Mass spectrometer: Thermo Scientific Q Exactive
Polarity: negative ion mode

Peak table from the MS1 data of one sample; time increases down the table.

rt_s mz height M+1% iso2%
847 176.044 1.3e5 - -
847 181.042 1.3e5 - -
847 117.001 1.1e5 - -
848 236.065 8.4e5 - -
848 282.948 8.1e5 - -
848 122.022 7.1e5 - -
848 120.016 6.0e5 - -
848 359.064 5.3e5 - -
848 180.037 4.7e5 - -
848 120.020 4.4e5 - -
848 360.048 4.2e5 - -
848 181.035 4.1e5 - -
848 826.107 4.0e5 27 -
848 524.937 3.9e5 - -
848 606.940 3.9e5 - -
848 261.059 3.6e5 - -
848 197.048 3.5e5 - -
848 364.950 3.4e5 - -
848 156.028 2.9e5 - -
848 382.030 2.7e5 - -
848 466.953 2.7e5 - -
848 265.074 2.4e5 - -
848 384.950 2.3e5 - -
848 446.954 2.1e5 - -
848 121.041 2.1e5 - -
848 176.983 2.0e5 - -
848 250.031 1.9e5 - -
848 214.033 1.9e5 - -
848 508.024 1.6e5 - -
848 462.928 1.4e5 - -
848 258.047 1.3e5 - -
848 101.006 1.2e5 - -
849 582.979 7.4e5 - -
849 121.014 4.6e5 - -
849 268.041 4.1e5 - -
849 227.065 3.8e5 - -
849 415.062 3.4e5 - -
849 432.046 3.3e5 - -
849 770.947 3.2e5 - -
849 441.067 3.0e5 - -
849 908.109 2.8e5 - -
849 410.061 2.8e5 - -
849 318.068 2.3e5 - -
849 282.057 2.2e5 - -
849 179.131 1.8e5 - -
849 239.194 1.8e5 - -
849 364.059 1.7e5 - -
849 228.118 1.7e5 - -
849 224.999 1.6e5 - -
849 260.998 1.5e5 - -
849 486.983 1.4e5 - -
849 119.058 1.2e5 - -
850 142.996 8.0e5 - -
850 275.125 6.9e5 - -
850 413.170 6.1e5 - -
850 450.979 5.9e5 - -
850 236.015 5.0e5 - -
850 350.044 4.0e5 - -
850 319.089 3.8e5 - -
850 688.944 3.8e5 - -
850 612.009 3.8e5 - -
850 852.949 3.3e5 - -
850 630.959 3.2e5 - -
850 712.962 2.8e5 - -
850 548.956 2.8e5 - -
850 598.954 2.7e5 - -
850 286.973 2.6e5 - -
850 514.048 2.6e5 - -
850 733.013 2.4e5 - -
850 540.969 2.3e5 - -
850 166.983 2.3e5 - -
850 318.018 2.2e5 - -
850 236.999 2.2e5 - -
850 828.989 2.2e5 - -
850 155.032 1.8e5 - -
850 319.002 1.6e5 - -
850 365.030 1.5e5 - -
850 198.074 1.1e5 - -
851 664.983 7.8e5 - -
851 368.976 5.7e5 - -
851 530.006 5.6e5 - -
851 297.106 5.1e5 - -
851 568.984 4.6e5 - -
851 82.003 4.6e5 - -
851 606.997 3.0e5 - -
851 401.091 2.6e5 - -
851 696.930 1.9e5 - -
851 113.024 1.7e5 - -
851 910.989 1.7e5 - -
851 919.979 1.7e5 - -
852 532.981 5.9e5 - -
852 746.986 5.6e5 - -
852 601.008 5.0e5 - -
852 579.026 3.5e5 - -
852 623.982 3.3e5 - -
852 289.010 2.6e5 - -
852 758.966 2.6e5 - -
852 942.940 2.5e5 - -
852 594.960 2.1e5 - -
852 832.980 2.0e5 - -
